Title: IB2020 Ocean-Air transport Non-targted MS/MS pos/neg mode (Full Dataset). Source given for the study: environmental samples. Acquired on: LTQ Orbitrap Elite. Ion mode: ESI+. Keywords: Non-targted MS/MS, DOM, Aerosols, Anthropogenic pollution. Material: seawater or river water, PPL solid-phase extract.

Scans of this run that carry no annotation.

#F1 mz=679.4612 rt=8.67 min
mass & Rel. Int. % \\
679.4584 & 100.0 \\

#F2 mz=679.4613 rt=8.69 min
mass & Rel. Int. % \\
679.4580 & 100.0 \\
679.5577 & 3.2 \\
679.6014 & 3.2 \\

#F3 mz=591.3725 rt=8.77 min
mass & Rel. Int. % \\
591.3704 & 100.0 \\
591.4855 & 2.7 \\

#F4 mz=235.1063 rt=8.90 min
mass & Rel. Int. % \\
235.1060 & 100.0 \\
151.0386 & 45.8 \\
111.0532 & 16.5 \\
161.1321 & 4.6 \\
207.1375 & 3.7 \\
175.1478 & 2.8 \\
203.1427 & 2.7 \\
179.1062 & 2.6 \\
217.1221 & 1.8 \\
151.0746 & 1.6 \\
217.1586 & 1.5 \\
175.1117 & 1.3 \\
152.0419 & 1.3 \\
125.0418 & 1.3 \\
99.0801 & 1.3 \\
71.0852 & 1.2 \\
161.0957 & 1.2 \\
189.1636 & 1.1 \\

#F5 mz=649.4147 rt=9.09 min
mass & Rel. Int. % \\
649.4125 & 100.0 \\

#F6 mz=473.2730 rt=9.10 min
mass & Rel. Int. % \\
473.2710 & 100.0 \\
473.3378 & 13.0 \\
472.3421 & 2.0 \\

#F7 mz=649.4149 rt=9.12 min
mass & Rel. Int. % \\
649.4116 & 100.0 \\

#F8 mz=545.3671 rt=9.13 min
mass & Rel. Int. % \\
545.3644 & 100.0 \\
503.3181 & 0.6 \\

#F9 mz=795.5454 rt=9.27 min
mass & Rel. Int. % \\
795.5419 & 100.0 \\

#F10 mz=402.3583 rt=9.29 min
mass & Rel. Int. % \\
283.2621 & 100.0 \\
402.3538 & 19.0 \\

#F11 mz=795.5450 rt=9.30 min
mass & Rel. Int. % \\
795.5416 & 100.0 \\
795.7239 & 3.5 \\
795.6714 & 3.0 \\

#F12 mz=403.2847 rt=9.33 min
mass & Rel. Int. % \\
353.2458 & 100.0 \\
335.2393 & 96.6 \\
385.2710 & 88.4 \\
147.9222 & 65.2 \\
281.1857 & 59.6 \\
170.2221 & 57.6 \\
157.0419 & 55.3 \\
182.8461 & 55.2 \\
163.8727 & 55.0 \\
290.3307 & 54.6 \\
83.9706 & 54.0 \\
60.0176 & 53.4 \\
154.1835 & 52.8 \\
115.0737 & 52.1 \\
